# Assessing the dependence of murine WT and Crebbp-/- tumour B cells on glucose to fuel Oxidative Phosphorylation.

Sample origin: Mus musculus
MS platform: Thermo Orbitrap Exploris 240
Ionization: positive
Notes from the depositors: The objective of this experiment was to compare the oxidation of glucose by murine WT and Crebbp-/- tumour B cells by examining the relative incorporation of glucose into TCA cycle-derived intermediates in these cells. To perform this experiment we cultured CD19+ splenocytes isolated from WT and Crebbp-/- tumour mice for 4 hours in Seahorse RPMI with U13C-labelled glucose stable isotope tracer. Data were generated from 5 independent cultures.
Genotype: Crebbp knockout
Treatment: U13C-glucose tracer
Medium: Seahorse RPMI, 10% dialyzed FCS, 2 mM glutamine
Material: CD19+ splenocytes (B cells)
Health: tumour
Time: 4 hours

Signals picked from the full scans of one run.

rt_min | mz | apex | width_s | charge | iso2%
1.47 | 228.196 | 6.7e5 | 14 | - | -
1.47 | 546.354 | 4.4e5 | 14 | - | -
1.47 | 544.340 | 3.2e5 | 10 | - | -
1.47 | 242.175 | 2.6e5 | 11 | - | -
1.47 | 440.314 | 2.4e5 | 6 | - | -
1.47 | 167.107 | 2.3e5 | 13 | - | -
1.47 | 182.190 | 1.9e5 | 13 | - | -
1.49 | 482.324 | 1.1e6 | 11 | - | -
1.49 | 163.133 | 1.1e6 | 6 | - | -
1.49 | 476.307 | 1.0e6 | 7 | - | -
1.49 | 428.374 | 8.2e5 | 11 | - | -
1.49 | 520.332 | 7.0e5 | 7 | 1 | -
1.49 | 508.376 | 6.4e5 | 10 | - | -
1.49 | 538.387 | 5.6e5 | 11 | - | -
1.49 | 454.293 | 5.2e5 | 8 | - | -
1.49 | 359.316 | 4.8e5 | 27 | - | -
1.49 | 770.568 | 4.2e5 | 12 | - | -
1.49 | 496.362 | 3.8e5 | 7 | - | -
1.49 | 799.537 | 3.5e5 | 6 | - | -
1.49 | 438.298 | 3.0e5 | 8 | - | -
1.49 | 652.543 | 2.0e5 | 6 | - | -
1.50 | 432.280 | 1.1e6 | 7 | - | -
1.50 | 398.327 | 7.6e5 | 10 | - | -
1.50 | 564.359 | 6.2e5 | 7 | - | -
1.50 | 244.191 | 4.9e5 | 6 | - | -
1.50 | 510.392 | 4.6e5 | 9 | - | -
1.50 | 226.180 | 4.6e5 | 5 | - | -
1.50 | 401.248 | 3.6e5 | 16 | - | -
1.50 | 399.330 | 3.5e5 | 6 | - | -
1.50 | 774.636 | 3.0e5 | 10 | - | -
1.50 | 163.075 | 2.9e5 | 7 | - | -
1.52 | 550.387 | 2.1e5 | 10 | - | -
1.53 | 179.128 | 9.5e5 | 6 | - | -
1.53 | 196.154 | 3.3e5 | 4 | - | -
1.53 | 370.295 | 2.6e5 | 6 | - | -
1.53 | 199.112 | 2.6e5 | 15 | - | -
1.53 | 478.330 | 2.5e5 | 5 | - | -
1.53 | 297.160 | 1.4e5 | 7 | - | -
1.55 | 480.345 | 4.7e5 | 10 | - | -
1.55 | 371.327 | 4.6e5 | 7 | - | -
1.55 | 193.143 | 3.7e5 | 7 | - | -
1.55 | 483.328 | 3.0e5 | 10 | - | -
1.55 | 336.181 | 2.3e5 | 11 | - | -
1.55 | 433.284 | 2.0e5 | 5 | - | -
1.55 | 172.133 | 1.8e5 | 10 | - | -
1.56 | 165.112 | 1.1e6 | 4 | - | -
1.56 | 313.176 | 8.8e5 | 5 | - | -
1.56 | 416.337 | 6.3e5 | 6 | - | -
1.56 | 344.280 | 6.1e5 | 5 | - | -
1.56 | 388.306 | 4.4e5 | 4 | - | -
1.56 | 468.309 | 3.1e5 | 6 | - | -
1.56 | 262.144 | 2.6e5 | 5 | - | -
1.56 | 193.134 | 2.5e5 | 8 | - | -
1.56 | 288.144 | 2.4e5 | 7 | - | -
1.56 | 180.102 | 2.1e5 | 12 | - | -
1.58 | 228.123 | 1.1e6 | 5 | - | -
1.58 | 195.123 | 1.0e6 | 4 | - | -
1.58 | 505.222 | 9.0e5 | 3 | - | -
1.58 | 332.243 | 5.1e5 | 3 | - | -
1.58 | 518.322 | 5.0e5 | 10 | - | -
1.58 | 380.174 | 4.9e5 | 6 | - | -
1.58 | 394.190 | 4.8e5 | 3 | - | -
1.58 | 438.179 | 4.4e5 | 5 | - | -
1.58 | 170.118 | 3.7e5 | 3 | - | -
1.58 | 785.320 | 3.2e5 | 3 | - | -
1.58 | 183.102 | 2.7e5 | 9 | - | -
1.58 | 146.118 | 2.5e5 | 7 | - | -
1.58 | 226.144 | 2.0e5 | 9 | - | -
1.58 | 299.149 | 1.6e5 | 4 | - | -
1.58 | 473.265 | 1.5e5 | 6 | - | -
1.58 | 232.118 | 1.5e5 | 6 | - | -
1.58 | 217.107 | 1.5e5 | 12 | - | -
1.58 | 735.459 | 1.4e5 | 6 | - | -
1.59 | 110.065 | 8.0e5 | 8 | - | -
1.59 | 578.274 | 7.7e5 | 17 | - | -
1.59 | 260.186 | 7.6e5 | 5 | - | -
1.59 | 192.159 | 5.8e5 | 9 | - | -
1.59 | 376.342 | 5.3e5 | 27 | - | -
1.59 | 186.112 | 4.2e5 | 14 | - | -
1.59 | 336.148 | 3.3e5 | 5 | - | -
1.59 | 281.150 | 3.1e5 | 6 | - | -
1.59 | 330.155 | 2.8e5 | 6 | - | -
1.59 | 585.317 | 2.7e5 | 5 | - | -
1.59 | 524.216 | 2.6e5 | 7 | - | -
1.59 | 396.169 | 2.5e5 | 6 | - | -
1.59 | 174.055 | 2.3e5 | 7 | - | -
1.59 | 244.118 | 2.3e5 | 11 | - | -
1.59 | 318.155 | 1.8e5 | 4 | - | -
1.59 | 299.160 | 1.8e5 | 17 | - | -
1.59 | 198.112 | 1.6e5 | 10 | - | -
1.59 | 452.285 | 1.4e5 | 9 | - | -
1.59 | 184.091 | 1.3e5 | 7 | - | -
1.61 | 246.134 | 2.3e5 | 9 | - | -
1.61 | 198.124 | 2.3e5 | 6 | - | -
1.61 | 312.144 | 1.7e5 | 5 | - | -
1.61 | 253.155 | 1.3e5 | 28 | - | -
1.61 | 126.091 | 1.1e5 | 7 | - | -
1.63 | 118.086 | 1.1e6 | 7 | 1 | -
1.63 | 280.121 | 6.4e5 | 7 | - | -
1.63 | 231.134 | 5.3e5 | 16 | - | -
1.63 | 385.197 | 4.2e5 | 8 | - | -
1.63 | 615.262 | 3.6e5 | 9 | - | -
1.63 | 518.275 | 3.1e5 | 8 | - | -
1.63 | 210.112 | 2.5e5 | 14 | - | -
1.63 | 187.108 | 2.4e5 | 18 | - | -
1.63 | 168.069 | 2.3e5 | 13 | - | -
1.63 | 212.051 | 2.0e5 | 10 | - | -
1.63 | 439.211 | 1.7e5 | 11 | - | -
1.63 | 421.201 | 1.6e5 | 11 | - | -
1.63 | 229.118 | 1.4e5 | 14 | - | -
1.63 | 142.086 | 1.4e5 | 10 | - | -
1.63 | 384.213 | 1.4e5 | 11 | - | -
1.63 | 290.123 | 1.3e5 | 33 | - | -
1.63 | 610.265 | 1.3e5 | 10 | - | -
1.63 | 245.150 | 1.2e5 | 20 | - | -
1.63 | 227.164 | 7.8e4 | 6 | - | -
1.64 | 212.102 | 1.1e6 | 19 | - | -
1.64 | 212.087 | 9.2e5 | 8 | - | -
1.64 | 213.123 | 5.0e5 | 20 | - | -
1.64 | 151.097 | 4.8e5 | 12 | - | -
1.64 | 212.086 | 3.9e5 | 6 | - | -
1.64 | 86.060 | 3.7e5 | 23 | - | -
1.64 | 246.170 | 2.5e5 | 7 | - | -
1.64 | 381.298 | 2.3e5 | 8 | - | -
1.64 | 113.071 | 2.0e5 | 19 | - | -
1.64 | 120.066 | 1.9e5 | 21 | - | -
1.64 | 220.133 | 1.8e5 | 13 | - | -
1.64 | 770.684 | 1.7e5 | 10 | - | -
1.64 | 659.288 | 1.6e5 | 4 | - | -
1.64 | 742.653 | 1.5e5 | 6 | - | -
1.64 | 447.691 | 1.4e5 | 14 | - | -
1.64 | 360.319 | 1.3e5 | 5 | - | -
1.64 | 391.190 | 1.3e5 | 6 | - | -
1.66 | 579.278 | 2.4e5 | 13 | - | -
1.66 | 532.721 | 2.2e5 | 9 | - | -
1.66 | 317.171 | 1.8e5 | 9 | - | -
1.67 | 212.088 | 9.8e5 | 8 | - | -
1.67 | 160.097 | 2.6e5 | 16 | - | -
1.67 | 212.081 | 1.9e5 | 9 | - | -
1.67 | 96.045 | 1.8e5 | 30 | - | -
1.67 | 191.111 | 1.1e5 | 15 | - | -
1.67 | 249.123 | 1.1e5 | 6 | - | -
1.67 | 539.227 | 1.1e5 | 11 | - | -
1.67 | 109.076 | 9.3e4 | 25 | - | -
1.67 | 315.301 | 9.2e4 | 21 | - | -
1.67 | 203.085 | 8.7e4 | 21 | - | -
1.69 | 276.181 | 9.8e5 | 6 | 1 | -
1.69 | 215.094 | 5.1e5 | 20 | - | -
1.69 | 156.081 | 1.6e5 | 18 | - | -
1.69 | 212.110 | 1.6e5 | 9 | - | -
1.69 | 102.055 | 1.5e5 | 23 | - | -
1.69 | 128.082 | 1.5e5 | 17 | - | -
1.69 | 193.095 | 1.5e5 | 11 | - | -
1.69 | 168.123 | 1.4e5 | 19 | - | -
1.69 | 227.139 | 1.0e5 | 17 | - | -
1.69 | 116.071 | 9.1e4 | 21 | - | -
1.70 | 232.154 | 5.8e5 | 7 | - | -
1.70 | 222.113 | 3.7e5 | 24 | - | -
1.70 | 216.066 | 1.9e5 | 23 | - | -
1.70 | 800.653 | 1.1e5 | 19 | - | -
1.70 | 171.108 | 8.7e4 | 10 | - | -
1.72 | 213.095 | 1.1e6 | 20 | - | -
1.72 | 172.097 | 9.7e5 | 16 | 1 | -
1.72 | 382.201 | 7.4e5 | 14 | 1 | -
1.72 | 152.047 | 1.5e5 | 16 | - | -
1.72 | 224.128 | 1.4e5 | 19 | - | -
1.72 | 613.866 | 1.2e5 | 17 | 2 | -
1.72 | 274.274 | 1.1e5 | 19 | - | -
1.72 | 251.054 | 1.0e5 | 18 | - | -
1.73 | 236.073 | 4.2e5 | 25 | - | -
1.73 | 213.092 | 3.8e5 | 20 | - | -
1.73 | 195.088 | 2.8e5 | 15 | - | -
1.73 | 196.080 | 1.7e5 | 20 | - | -
1.73 | 172.110 | 1.3e5 | 9 | - | -
1.75 | 867.341 | 2.2e5 | 17 | 1 | -
1.75 | 401.195 | 1.2e5 | 16 | - | -
1.75 | 425.363 | 1.1e5 | 9 | - | -
1.75 | 129.066 | 1.0e5 | 15 | - | -
1.75 | 235.077 | 9.0e4 | 12 | - | -
1.76 | 250.051 | 1.1e6 | 26 | - | -
1.76 | 656.253 | 1.0e6 | 16 | - | -
1.76 | 405.173 | 1.3e5 | 13 | - | -
1.76 | 126.103 | 1.3e5 | 18 | - | -
1.76 | 427.154 | 1.2e5 | 10 | - | -
1.76 | 813.548 | 8.5e4 | 6 | - | -
1.76 | 290.035 | 8.4e4 | 8 | - | -
1.76 | 114.055 | 7.3e4 | 10 | - | -
1.76 | 300.645 | 6.6e4 | 6 | - | -
1.78 | 323.175 | 1.9e5 | 14 | - | -
1.78 | 550.709 | 1.8e5 | 12 | 2 | -
1.78 | 97.991 | 1.8e5 | 16 | - | -
1.78 | 144.982 | 1.7e5 | 19 | - | -
1.78 | 658.248 | 1.6e5 | 13 | - | -
1.78 | 256.059 | 8.2e4 | 27 | - | -
1.78 | 648.630 | 8.0e4 | 10 | - | -
1.78 | 508.322 | 8.0e4 | 9 | - | -
1.78 | 252.049 | 7.9e4 | 17 | - | -
1.78 | 143.082 | 7.4e4 | 24 | - | -
1.78 | 222.149 | 6.6e4 | 8 | - | -
1.80 | 339.621 | 2.8e5 | 16 | 2 | -
